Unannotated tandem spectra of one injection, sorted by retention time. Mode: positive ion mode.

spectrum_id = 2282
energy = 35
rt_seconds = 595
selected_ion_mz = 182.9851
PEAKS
{141.977, 100}; {165.067, 2}
//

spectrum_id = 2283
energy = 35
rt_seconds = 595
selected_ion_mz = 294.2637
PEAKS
{173.000, 3}; {249.060, 100}
//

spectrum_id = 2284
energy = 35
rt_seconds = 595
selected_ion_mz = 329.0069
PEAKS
{99.054, 7}; {174.954, 18}; {177.063, 10}; {187.110, 17}; {250.978, 74};
{251.836, 5}; {253.018, 100}; {269.088, 16}; {283.112, 48}; {284.144, 11};
{284.957, 45}; {286.034, 27}; {287.171, 10}; {287.988, 80}; {292.936, 15};
{297.236, 4}; {300.091, 8}; {301.085, 12}; {305.924, 14}; {311.187, 50};
{312.220, 5}; {319.036, 6}
//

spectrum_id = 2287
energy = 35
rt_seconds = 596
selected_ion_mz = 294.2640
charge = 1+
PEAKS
{173.126, 3}; {249.151, 100}; {250.015, 5}; {251.119, 3}; {253.065, 2};
{275.979, 6}; {278.988, 2}
//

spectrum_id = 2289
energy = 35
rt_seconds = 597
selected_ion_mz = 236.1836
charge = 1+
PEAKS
{151.121, 7}; {166.138, 100}; {180.223, 5}; {189.981, 7}; {193.975, 3};
{195.075, 3}; {207.838, 4}; {212.923, 3}; {218.121, 9}; {221.082, 6}
//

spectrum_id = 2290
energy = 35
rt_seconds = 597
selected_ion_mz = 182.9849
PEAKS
{141.991, 100}; {165.057, 3}
//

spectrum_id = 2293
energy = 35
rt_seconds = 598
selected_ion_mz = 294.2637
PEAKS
{249.034, 100}
//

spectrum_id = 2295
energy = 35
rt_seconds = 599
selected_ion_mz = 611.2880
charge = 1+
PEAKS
{195.115, 14}; {196.158, 7}; {236.214, 4}; {237.203, 5}; {365.231, 7};
{366.237, 12}; {367.293, 4}; {368.251, 5}; {369.297, 11}; {397.346, 55};
{398.304, 94}; {399.257, 14}; {436.183, 7}; {437.230, 11}; {448.219, 40};
{449.240, 100}; {450.328, 20}; {577.268, 3}; {578.281, 34}; {579.229, 9};
{592.280, 4}; {593.277, 4}
//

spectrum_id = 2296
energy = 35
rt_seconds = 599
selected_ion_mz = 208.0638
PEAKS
{162.093, 4}; {190.205, 23}; {191.056, 100}
//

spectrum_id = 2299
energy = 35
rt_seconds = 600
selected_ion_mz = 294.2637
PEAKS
{173.176, 2}; {204.016, 2}; {248.092, 8}; {249.036, 100}; {249.965, 4};
{251.070, 4}; {275.960, 7}
//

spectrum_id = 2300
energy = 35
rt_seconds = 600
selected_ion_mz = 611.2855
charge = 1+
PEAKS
{195.009, 12}; {196.134, 6}; {236.201, 6}; {237.233, 5}; {349.233, 4};
{365.235, 5}; {366.264, 9}; {367.170, 5}; {368.181, 7}; {369.227, 10};
{397.245, 47}; {398.235, 100}; {399.288, 19}; {436.228, 7}; {437.174, 14};
{448.162, 49}; {449.220, 91}; {450.193, 23}; {578.308, 34}; {579.303, 9};
{592.415, 4}; {593.253, 7}
//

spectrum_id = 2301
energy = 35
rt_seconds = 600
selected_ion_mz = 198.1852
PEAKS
{69.062, 35}; {84.111, 3}; {86.120, 20}; {97.070, 90}; {97.889, 2};
{100.106, 38}; {107.105, 58}; {114.139, 30}; {135.005, 13}; {136.129, 3};
{141.033, 3}; {142.098, 16}; {152.099, 7}; {153.079, 2}; {154.070, 6};
{157.119, 7}; {163.155, 24}; {170.087, 12}; {170.981, 5}; {180.083, 100};
{181.211, 9}; {188.932, 6}
//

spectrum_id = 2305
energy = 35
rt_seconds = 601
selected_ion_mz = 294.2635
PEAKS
{249.053, 100}; {275.905, 2}
//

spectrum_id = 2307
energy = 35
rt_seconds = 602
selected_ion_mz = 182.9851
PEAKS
{141.987, 100}; {159.837, 2}; {165.169, 4}
//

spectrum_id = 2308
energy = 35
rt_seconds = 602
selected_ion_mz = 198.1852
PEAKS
{67.078, 9}; {71.075, 15}; {83.103, 90}; {84.036, 4}; {93.125, 35};
{99.119, 4}; {107.120, 61}; {109.103, 13}; {111.066, 28}; {114.103, 30};
{121.118, 50}; {125.130, 18}; {136.175, 4}; {137.120, 5}; {142.063, 15};
{152.200, 16}; {157.090, 9}; {163.159, 18}; {170.013, 10}; {177.192, 7};
{180.013, 100}; {181.132, 20}
//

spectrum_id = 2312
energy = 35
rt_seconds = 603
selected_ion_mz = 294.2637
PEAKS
{173.046, 3}; {249.051, 100}; {249.986, 2}
//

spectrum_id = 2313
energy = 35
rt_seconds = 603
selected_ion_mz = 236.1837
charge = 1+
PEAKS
{166.163, 100}; {180.220, 6}; {190.049, 6}; {194.215, 4}; {195.029, 3};
{208.151, 3}; {218.134, 7}; {221.049, 6}
//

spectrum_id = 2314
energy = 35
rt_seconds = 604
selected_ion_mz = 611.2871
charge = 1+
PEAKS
{195.085, 13}; {196.118, 6}; {236.132, 6}; {237.230, 4}; {365.259, 6};
{366.229, 12}; {367.233, 4}; {368.174, 5}; {369.182, 11}; {397.257, 48};
{398.249, 100}; {399.357, 15}; {435.365, 3}; {436.268, 7}; {437.160, 13};
{448.212, 40}; {449.235, 99}; {450.309, 20}; {578.308, 34}; {579.225, 7};
{592.226, 3}; {593.259, 5}
//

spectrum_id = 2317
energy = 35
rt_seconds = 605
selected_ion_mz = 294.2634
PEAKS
{248.993, 100}; {276.128, 3}
//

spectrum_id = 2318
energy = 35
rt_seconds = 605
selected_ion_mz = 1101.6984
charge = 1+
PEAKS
{339.284, 6}; {485.504, 21}; {486.370, 14}; {487.380, 3}; {505.373, 3};
{607.199, 11}; {608.315, 14}; {620.187, 3}; {632.488, 5}; {647.332, 18};
{648.415, 22}; {665.243, 71}; {666.268, 100}; {746.355, 4}; {835.472, 5};
{874.502, 4}; {892.082, 10}; {893.528, 11}; {971.432, 4}; {989.474, 9};
{1044.466, 31}; {1084.661, 39}
//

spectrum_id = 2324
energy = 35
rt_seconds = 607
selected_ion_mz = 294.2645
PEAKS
{173.191, 2}; {249.098, 100}
//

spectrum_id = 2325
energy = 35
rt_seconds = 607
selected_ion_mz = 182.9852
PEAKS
{142.006, 100}; {165.027, 5}
//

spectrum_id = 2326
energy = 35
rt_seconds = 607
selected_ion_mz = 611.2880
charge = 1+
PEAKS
{195.145, 13}; {196.159, 7}; {236.188, 6}; {237.210, 4}; {365.246, 5};
{366.176, 11}; {367.284, 5}; {368.171, 7}; {369.186, 11}; {397.254, 44};
{398.287, 100}; {399.254, 14}; {435.436, 4}; {436.360, 9}; {437.264, 13};
{448.243, 43}; {449.233, 100}; {450.308, 18}; {578.231, 32}; {579.325, 8};
{592.250, 4}; {593.270, 4}
//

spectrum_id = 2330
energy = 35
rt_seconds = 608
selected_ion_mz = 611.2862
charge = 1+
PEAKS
{195.141, 13}; {196.203, 6}; {236.255, 5}; {237.238, 5}; {365.296, 6};
{366.241, 11}; {367.345, 2}; {368.244, 5}; {369.316, 11}; {397.261, 42};
{398.284, 94}; {399.290, 15}; {435.230, 2}; {436.249, 7}; {437.216, 11};
{448.230, 39}; {449.268, 100}; {450.338, 17}; {578.220, 35}; {579.242, 7};
{592.350, 3}; {593.386, 4}
//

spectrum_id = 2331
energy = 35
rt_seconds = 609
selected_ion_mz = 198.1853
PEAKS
{81.111, 53}; {86.034, 11}; {93.111, 29}; {95.118, 52}; {101.096, 3};
{111.130, 45}; {121.134, 45}; {123.162, 19}; {125.124, 23}; {126.036, 3};
{132.862, 2}; {135.105, 12}; {136.098, 2}; {142.130, 12}; {144.029, 2};
{152.106, 11}; {157.093, 8}; {163.192, 22}; {170.174, 19}; {177.222, 26};
{180.118, 100}; {181.179, 10}
//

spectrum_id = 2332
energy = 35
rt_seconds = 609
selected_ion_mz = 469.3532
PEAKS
{294.914, 24}; {304.943, 10}; {341.736, 7}; {349.078, 13}; {353.119, 9};
{377.003, 8}; {379.109, 25}; {381.114, 6}; {389.172, 7}; {395.181, 7};
{397.085, 10}; {409.086, 9}; {409.981, 6}; {420.027, 7}; {423.129, 8};
{424.027, 6}; {424.991, 12}; {427.910, 18}; {432.898, 17}; {437.139, 26};
{448.330, 9}; {451.050, 100}
//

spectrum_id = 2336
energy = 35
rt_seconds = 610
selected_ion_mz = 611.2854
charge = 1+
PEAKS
{195.171, 14}; {196.238, 5}; {236.184, 6}; {237.157, 4}; {349.319, 3};
{365.247, 6}; {366.237, 13}; {367.213, 3}; {368.164, 5}; {369.239, 8};
{397.270, 41}; {398.304, 100}; {399.294, 18}; {436.261, 6}; {437.195, 12};
{448.211, 40}; {449.263, 98}; {450.377, 14}; {578.263, 32}; {579.399, 8};
{592.394, 2}; {593.365, 3}
//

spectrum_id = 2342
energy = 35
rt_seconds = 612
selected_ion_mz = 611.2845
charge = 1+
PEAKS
{195.048, 12}; {196.126, 6}; {236.138, 5}; {237.229, 3}; {365.251, 5};
{366.286, 11}; {367.322, 3}; {368.284, 6}; {369.164, 11}; {397.344, 48};
{398.290, 96}; {399.240, 15}; {435.361, 3}; {436.330, 7}; {437.214, 13};
{448.229, 38}; {449.232, 100}; {450.204, 17}; {578.233, 32}; {579.310, 7};
{592.278, 3}; {593.242, 5}
//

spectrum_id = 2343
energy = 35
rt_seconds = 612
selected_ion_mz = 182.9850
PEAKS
{141.946, 100}; {165.045, 5}
//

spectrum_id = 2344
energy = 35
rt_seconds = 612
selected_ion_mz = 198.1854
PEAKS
{58.013, 3}; {85.090, 9}; {98.121, 3}; {109.103, 10}; {110.043, 5};
{111.129, 30}; {119.057, 2}; {121.141, 67}; {139.105, 13}; {150.045, 3};
{153.005, 3}; {156.154, 18}; {157.050, 10}; {162.079, 9}; {166.068, 2};
{170.096, 21}; {171.078, 4}; {174.994, 2}; {177.033, 12}; {180.090, 100};
{181.176, 22}
//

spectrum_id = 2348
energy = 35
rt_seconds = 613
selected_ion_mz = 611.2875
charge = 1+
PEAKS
{195.112, 15}; {196.191, 6}; {236.184, 6}; {237.206, 4}; {365.209, 8};
{366.286, 9}; {368.302, 7}; {369.303, 10}; {397.250, 43}; {398.276, 91};
{399.355, 18}; {435.666, 5}; {436.490, 5}; {437.266, 11}; {438.320, 4};
{448.227, 45}; {449.272, 100}; {450.206, 17}; {578.261, 34}; {579.243, 7};
{592.380, 5}; {593.308, 5}
//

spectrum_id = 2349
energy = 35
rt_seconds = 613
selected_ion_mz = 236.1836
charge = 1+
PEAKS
{86.074, 100}; {87.084, 56}; {151.186, 3}; {166.113, 25}; {180.214, 2}
//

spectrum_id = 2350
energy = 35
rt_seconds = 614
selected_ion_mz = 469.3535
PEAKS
{269.151, 11}; {333.174, 12}; {335.102, 14}; {340.262, 12}; {362.829, 12};
{370.253, 10}; {377.118, 9}; {378.977, 14}; {397.035, 50}; {409.671, 9};
{421.334, 14}; {422.927, 30}; {425.215, 19}; {427.081, 10}; {428.049, 13};
{432.887, 25}; {437.102, 14}; {441.385, 9}; {448.035, 24}; {450.839, 100};
{452.863, 14}; {453.933, 29}
//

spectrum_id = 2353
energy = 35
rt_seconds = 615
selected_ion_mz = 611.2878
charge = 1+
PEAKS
{195.125, 13}; {196.235, 6}; {236.160, 6}; {237.240, 4}; {365.253, 7};
{366.283, 13}; {368.237, 9}; {369.227, 9}; {397.270, 44}; {398.258, 100};
{399.229, 16}; {435.240, 3}; {436.238, 6}; {437.173, 14}; {438.251, 2};
{448.167, 44}; {449.203, 94}; {450.200, 17}; {578.231, 32}; {579.377, 7};
{592.332, 3}; {593.282, 5}
//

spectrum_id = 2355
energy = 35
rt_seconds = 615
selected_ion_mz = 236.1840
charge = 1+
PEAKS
{151.009, 8}; {166.205, 100}; {180.010, 7}; {190.056, 8}; {195.027, 4};
{208.118, 2}; {218.059, 6}; {220.950, 7}
//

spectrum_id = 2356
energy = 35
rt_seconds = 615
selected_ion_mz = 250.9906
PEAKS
{116.058, 9}; {117.071, 5}; {118.133, 6}; {136.108, 14}; {166.205, 5};
{172.935, 16}; {174.047, 42}; {175.214, 5}; {180.065, 17}; {194.199, 6};
{204.987, 49}; {206.985, 19}; {209.061, 12}; {210.065, 10}; {222.061, 5};
{223.050, 21}; {226.859, 6}; {232.123, 17}; {233.054, 62}; {234.853, 100};
{235.742, 4}; {240.984, 6}
//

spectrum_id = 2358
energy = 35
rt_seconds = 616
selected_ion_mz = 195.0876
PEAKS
{138.093, 100}; {177.075, 15}
//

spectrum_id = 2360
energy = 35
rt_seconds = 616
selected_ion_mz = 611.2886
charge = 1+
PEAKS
{195.072, 14}; {196.158, 7}; {236.198, 5}; {237.196, 2}; {365.376, 5};
{366.280, 11}; {367.384, 3}; {368.266, 5}; {369.270, 7}; {397.222, 48};
{398.268, 100}; {399.258, 14}; {435.220, 3}; {436.207, 9}; {437.180, 13};
{448.192, 46}; {449.225, 96}; {450.320, 15}; {577.405, 3}; {578.297, 31};
{579.300, 7}; {593.251, 4}
//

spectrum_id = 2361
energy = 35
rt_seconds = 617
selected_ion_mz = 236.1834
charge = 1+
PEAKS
{151.160, 7}; {166.170, 100}; {179.185, 3}; {190.078, 7}; {191.816, 4};
{194.941, 2}; {207.990, 3}; {218.045, 10}
//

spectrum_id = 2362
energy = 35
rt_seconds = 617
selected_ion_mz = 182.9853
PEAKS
{141.994, 100}; {162.153, 7}; {165.009, 6}; {166.098, 2}
//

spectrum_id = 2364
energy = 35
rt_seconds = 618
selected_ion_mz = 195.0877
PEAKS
{138.054, 100}; {177.090, 15}
//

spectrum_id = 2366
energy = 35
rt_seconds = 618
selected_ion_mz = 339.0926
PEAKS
{177.078, 5}; {192.145, 8}; {202.002, 9}; {203.089, 7}; {205.089, 5};
{210.084, 5}; {218.209, 7}; {248.996, 12}; {252.083, 8}; {257.887, 7};
{267.044, 5}; {277.038, 12}; {278.966, 9}; {291.043, 7}; {293.031, 100};
{303.060, 8}; {307.127, 5}; {310.881, 5}; {320.344, 5}; {321.125, 50};
{323.276, 9}; {330.050, 14}
//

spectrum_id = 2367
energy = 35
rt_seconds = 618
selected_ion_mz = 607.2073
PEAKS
{363.304, 7}; {395.180, 100}; {396.164, 8}; {474.557, 2}; {575.242, 4};
{576.393, 2}
//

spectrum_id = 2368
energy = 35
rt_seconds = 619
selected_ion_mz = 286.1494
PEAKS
{106.057, 17}; {115.952, 3}; {123.101, 3}; {124.114, 100}; {163.106, 4};
{165.104, 3}; {196.038, 3}; {197.121, 9}; {198.158, 4}; {224.055, 5};
{225.281, 4}; {226.144, 5}; {240.028, 6}; {241.191, 4}; {242.046, 4};
{244.148, 3}; {249.278, 3}; {257.950, 3}; {268.168, 25}; {269.192, 9};
{271.056, 5}; {277.088, 3}
//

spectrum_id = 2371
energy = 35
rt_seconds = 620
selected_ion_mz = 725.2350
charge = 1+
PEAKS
{264.940, 10}; {328.996, 11}; {378.285, 35}; {413.323, 24}; {414.166, 7};
{418.741, 21}; {421.186, 29}; {440.333, 51}; {441.042, 16}; {515.188, 8};
{549.949, 10}; {554.212, 24}; {637.640, 8}; {651.554, 41}; {663.070, 8};
{679.667, 17}; {681.231, 27}; {685.176, 41}; {687.104, 100}; {695.505, 12};
{704.891, 46}; {706.979, 21}
//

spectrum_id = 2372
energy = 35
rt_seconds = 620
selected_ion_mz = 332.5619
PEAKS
{123.065, 100}; {134.084, 2}; {136.136, 5}; {152.159, 16}; {170.177, 41};
{232.188, 6}; {314.166, 6}; {315.266, 2}
//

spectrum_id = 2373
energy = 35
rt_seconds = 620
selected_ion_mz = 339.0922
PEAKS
{201.926, 4}; {202.935, 5}; {249.003, 2}; {277.033, 2}; {292.984, 100};
{294.906, 5}; {303.308, 3}; {321.050, 16}; {323.117, 3}
//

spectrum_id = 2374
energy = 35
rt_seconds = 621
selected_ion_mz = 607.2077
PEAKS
{363.127, 7}; {395.218, 100}; {396.296, 9}; {575.248, 3}
//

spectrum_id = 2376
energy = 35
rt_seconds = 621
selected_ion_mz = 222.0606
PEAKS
{113.093, 8}; {169.128, 10}; {186.881, 100}; {204.020, 17}; {204.781, 15}
//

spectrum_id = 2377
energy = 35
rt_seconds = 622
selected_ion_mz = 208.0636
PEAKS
{162.060, 3}; {191.005, 100}
//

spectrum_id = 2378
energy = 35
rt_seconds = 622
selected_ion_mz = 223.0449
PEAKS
{152.161, 7}; {177.062, 3}; {187.087, 3}; {187.905, 9}; {195.048, 5};
{205.101, 3}; {207.034, 100}; {209.013, 8}
//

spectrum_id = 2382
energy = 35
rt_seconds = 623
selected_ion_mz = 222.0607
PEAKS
{113.024, 10}; {152.125, 5}; {169.038, 12}; {186.850, 100}; {204.117, 15};
{204.870, 13}
//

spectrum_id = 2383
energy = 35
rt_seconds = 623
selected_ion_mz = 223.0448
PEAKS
{152.061, 5}; {177.141, 2}; {187.130, 6}; {187.974, 17}; {195.078, 5};
{205.139, 4}; {205.893, 3}; {207.060, 100}; {209.013, 10}
//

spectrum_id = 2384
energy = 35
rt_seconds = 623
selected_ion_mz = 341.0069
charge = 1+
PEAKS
{161.159, 4}; {178.132, 23}; {211.986, 8}; {232.809, 3}; {238.748, 9};
{249.222, 4}; {251.177, 5}; {268.858, 8}; {277.054, 7}; {278.102, 3};
{285.162, 12}; {293.174, 3}; {295.077, 71}; {297.195, 7}; {299.883, 89};
{311.186, 6}; {312.829, 4}; {321.781, 9}; {323.012, 36}; {325.041, 100};
{325.868, 5}; {331.078, 3}
//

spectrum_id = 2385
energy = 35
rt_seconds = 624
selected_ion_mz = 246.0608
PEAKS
{125.116, 9}; {152.200, 11}; {158.093, 8}; {160.161, 10}; {173.982, 7};
{182.048, 27}; {183.885, 24}; {186.141, 6}; {190.108, 10}; {190.849, 8};
{191.896, 7}; {199.984, 16}; {203.034, 20}; {204.001, 100}; {204.894, 70};
{210.083, 30}; {215.769, 29}; {216.824, 20}; {218.124, 57}; {222.852, 11};
{227.118, 14}; {227.910, 61}
//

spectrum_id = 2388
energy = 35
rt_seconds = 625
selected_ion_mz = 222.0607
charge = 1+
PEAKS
{152.192, 3}; {169.018, 8}; {186.868, 100}; {204.037, 9}; {204.947, 14}
//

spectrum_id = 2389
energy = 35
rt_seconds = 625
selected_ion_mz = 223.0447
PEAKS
{152.174, 9}; {170.012, 3}; {177.071, 2}; {187.027, 6}; {187.928, 21};
{195.029, 5}; {204.967, 4}; {205.880, 4}; {207.063, 100}; {209.056, 9}
//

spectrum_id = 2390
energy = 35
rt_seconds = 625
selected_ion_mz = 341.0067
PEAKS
{178.071, 4}; {193.986, 3}; {214.837, 4}; {243.263, 3}; {250.981, 4};
{267.038, 2}; {269.067, 9}; {277.033, 8}; {285.227, 3}; {294.986, 71};
{296.039, 8}; {297.103, 10}; {299.913, 67}; {302.828, 3}; {309.260, 3};
{312.660, 4}; {313.295, 3}; {322.078, 3}; {322.980, 24}; {325.026, 100};
{325.849, 3}; {331.902, 4}
//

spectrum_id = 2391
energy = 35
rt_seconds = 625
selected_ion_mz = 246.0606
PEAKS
{127.983, 4}; {140.109, 5}; {147.097, 4}; {150.074, 3}; {159.186, 5};
{168.061, 5}; {174.121, 4}; {189.966, 11}; {197.828, 8}; {199.943, 9};
{200.778, 21}; {201.994, 10}; {204.103, 60}; {205.044, 46}; {209.208, 18};
{211.271, 12}; {215.108, 8}; {217.261, 10}; {218.119, 32}; {223.150, 6};
{228.062, 100}; {237.293, 6}
//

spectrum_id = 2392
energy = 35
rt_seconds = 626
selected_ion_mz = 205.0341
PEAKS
{107.080, 3}; {109.084, 2}; {132.959, 5}; {135.008, 4}; {143.078, 5};
{149.150, 6}; {159.113, 33}; {160.986, 3}; {162.140, 7}; {163.036, 15};
{164.102, 5}; {166.976, 3}; {175.072, 4}; {177.077, 33}; {178.146, 3};
{179.157, 15}; {181.796, 6}; {185.827, 3}; {186.930, 23}; {187.914, 3};
{190.046, 100}; {202.991, 5}
//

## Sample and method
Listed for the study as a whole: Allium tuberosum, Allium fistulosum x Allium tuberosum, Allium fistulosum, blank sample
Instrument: LTQ-FT (Thermo Fisher Scientific)
This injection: cultivar: Kinumidori; tissue: leaf; organism: Allium tuberosum
Project: Comaparaive metabolite analysis of three Allium species
